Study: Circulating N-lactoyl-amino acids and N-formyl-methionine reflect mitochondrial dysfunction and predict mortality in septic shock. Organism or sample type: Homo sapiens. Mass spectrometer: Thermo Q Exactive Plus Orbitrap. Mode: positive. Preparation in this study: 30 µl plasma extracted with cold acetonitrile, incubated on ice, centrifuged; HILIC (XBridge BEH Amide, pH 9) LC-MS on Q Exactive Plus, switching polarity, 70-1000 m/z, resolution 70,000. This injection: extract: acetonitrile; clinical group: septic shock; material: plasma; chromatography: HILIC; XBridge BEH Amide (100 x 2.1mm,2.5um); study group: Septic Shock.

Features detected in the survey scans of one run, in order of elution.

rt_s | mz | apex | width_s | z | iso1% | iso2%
97 | 167.107 | 1.4e5 | 11 | - | - | -
97 | 603.534 | 1.4e5 | 5 | - | - | -
97 | 151.075 | 1.4e5 | 6 | - | - | -
97 | 89.549 | 1.3e5 | 7 | - | - | -
97 | 239.164 | 1.1e5 | 9 | - | - | -
97 | 717.554 | 1.0e5 | 5 | - | - | -
98 | 372.311 | 1.2e6 | 5 | 1 | 25 | -
98 | 410.127 | 1.1e6 | 8 | - | - | -
98 | 517.331 | 1.1e6 | 5 | - | - | -
98 | 464.283 | 8.5e5 | 6 | 1 | 24 | -
98 | 500.304 | 7.8e5 | 6 | - | - | -
98 | 785.650 | 6.6e5 | 14 | - | - | -
98 | 482.294 | 3.6e5 | 5 | 1 | 49 | -
98 | 463.164 | 3.5e5 | 5 | - | - | -
98 | 396.311 | 2.8e5 | 5 | - | - | -
98 | 201.160 | 2.4e5 | 9 | - | - | -
98 | 117.091 | 1.7e5 | 8 | - | - | -
98 | 158.118 | 1.5e5 | 16 | - | - | -
98 | 428.279 | 9.9e4 | 5 | - | - | -
99 | 377.183 | 3.7e5 | 5 | - | - | -
99 | 330.246 | 3.0e5 | 6 | 1 | 32 | -
99 | 156.102 | 2.1e5 | 13 | - | - | -
99 | 130.086 | 2.1e5 | 18 | - | - | -
101 | 568.339 | 1.6e6 | 6 | 1 | 35 | -
101 | 299.139 | 1.3e6 | 6 | 1 | 16 | -
101 | 583.255 | 1.1e6 | 7 | - | - | -
101 | 816.621 | 5.6e5 | 11 | 1 | 62 | -
101 | 570.356 | 4.3e5 | 5 | - | - | -
101 | 358.295 | 3.6e5 | 5 | - | - | -
101 | 199.001 | 2.1e5 | 39 | - | - | -
101 | 131.034 | 2.0e5 | 8 | - | - | -
101 | 166.053 | 1.7e5 | 9 | - | - | -
101 | 300.134 | 1.6e5 | 13 | - | - | -
101 | 844.653 | 1.5e5 | 8 | - | - | -
101 | 192.105 | 1.4e5 | 11 | - | - | -
101 | 112.076 | 1.0e5 | 12 | - | - | -
101 | 280.264 | 7.6e4 | 20 | - | - | -
102 | 546.356 | 7.6e5 | 5 | - | - | -
102 | 285.136 | 6.5e5 | 8 | 1 | 11 | -
102 | 356.279 | 3.8e5 | 5 | - | - | -
102 | 818.637 | 3.4e5 | 12 | - | - | -
102 | 326.162 | 2.5e5 | 8 | - | - | -
102 | 285.124 | 2.3e5 | 41 | - | - | -
102 | 136.076 | 2.2e5 | 13 | - | - | -
102 | 124.043 | 1.7e5 | 9 | - | - | -
102 | 283.108 | 1.3e5 | 16 | - | - | -
103 | 302.215 | 8.9e5 | 5 | 1 | 16 | -
103 | 516.296 | 5.2e5 | 4 | - | - | -
103 | 510.356 | 4.0e5 | 5 | - | - | -
103 | 528.310 | 3.9e5 | 5 | - | - | -
103 | 542.323 | 3.3e5 | 4 | 1 | 29 | -
103 | 366.264 | 2.4e5 | 4 | - | - | -
103 | 442.353 | 2.0e5 | 5 | - | - | -
103 | 554.393 | 1.6e5 | 4 | - | - | -
103 | 226.099 | 1.1e5 | 7 | - | - | -
103 | 164.071 | 1.1e5 | 9 | - | - | -
104 | 482.325 | 7.1e5 | 6 | 1 | 28 | -
104 | 518.322 | 5.9e5 | 5 | 1 | 30 | -
104 | 313.167 | 3.8e5 | 9 | 1 | 16 | -
104 | 898.785 | 2.2e5 | 29 | 1 | 61 | -
104 | 104.107 | 1.2e5 | 7 | - | - | -
104 | 284.116 | 1.2e5 | 14 | - | - | -
104 | 200.997 | 8.7e4 | 27 | - | - | -
105 | 480.309 | 1.5e6 | 7 | 1 | 25 | -
105 | 370.188 | 1.4e6 | 8 | 1 | 15 | -
105 | 494.324 | 1.1e6 | 6 | 1 | 25 | -
105 | 137.071 | 9.9e5 | 14 | 1 | 9 | -
105 | 340.130 | 6.0e5 | 9 | 1 | 17 | -
105 | 287.081 | 2.9e5 | 9 | - | - | -
105 | 872.770 | 2.7e5 | 30 | 1 | 60 | -
105 | 416.316 | 2.2e5 | 6 | - | - | -
105 | 324.135 | 1.9e5 | 11 | - | - | -
105 | 166.050 | 1.9e5 | 11 | - | - | -
105 | 280.109 | 1.7e5 | 13 | - | - | -
105 | 896.770 | 1.5e5 | 15 | 1 | 61 | -
105 | 270.125 | 1.2e5 | 9 | - | - | -
105 | 398.183 | 1.2e5 | 15 | - | - | -
105 | 385.188 | 1.0e5 | 5 | - | - | -
105 | 846.754 | 9.5e4 | 28 | - | - | -
105 | 139.087 | 8.7e4 | 21 | - | - | -
106 | 301.097 | 9.3e5 | 12 | 1 | 13 | -
106 | 582.245 | 2.7e5 | 36 | - | - | -
106 | 330.264 | 2.3e5 | 7 | - | - | -
106 | 310.120 | 1.6e5 | 15 | - | - | -
106 | 901.804 | 1.5e5 | 41 | - | - | -
106 | 416.337 | 1.4e5 | 5 | - | - | -
106 | 356.125 | 1.3e5 | 12 | - | - | -
106 | 311.128 | 1.3e5 | 5 | - | - | -
106 | 154.086 | 9.7e4 | 12 | - | - | -
106 | 389.146 | 7.8e4 | 8 | - | - | -
108 | 478.293 | 1.5e6 | 7 | 1 | 26 | -
108 | 198.070 | 3.9e5 | 8 | - | - | -
108 | 212.103 | 3.3e5 | 11 | - | - | -
108 | 102.055 | 2.3e5 | 11 | - | - | -
108 | 340.248 | 1.9e5 | 8 | - | - | -
108 | 70.028 | 1.5e5 | 4 | - | - | -
108 | 282.064 | 1.3e5 | 11 | - | - | -
108 | 167.070 | 1.3e5 | 13 | - | - | -
108 | 175.054 | 1.2e5 | 8 | - | - | -
108 | 414.321 | 1.2e5 | 9 | - | - | -
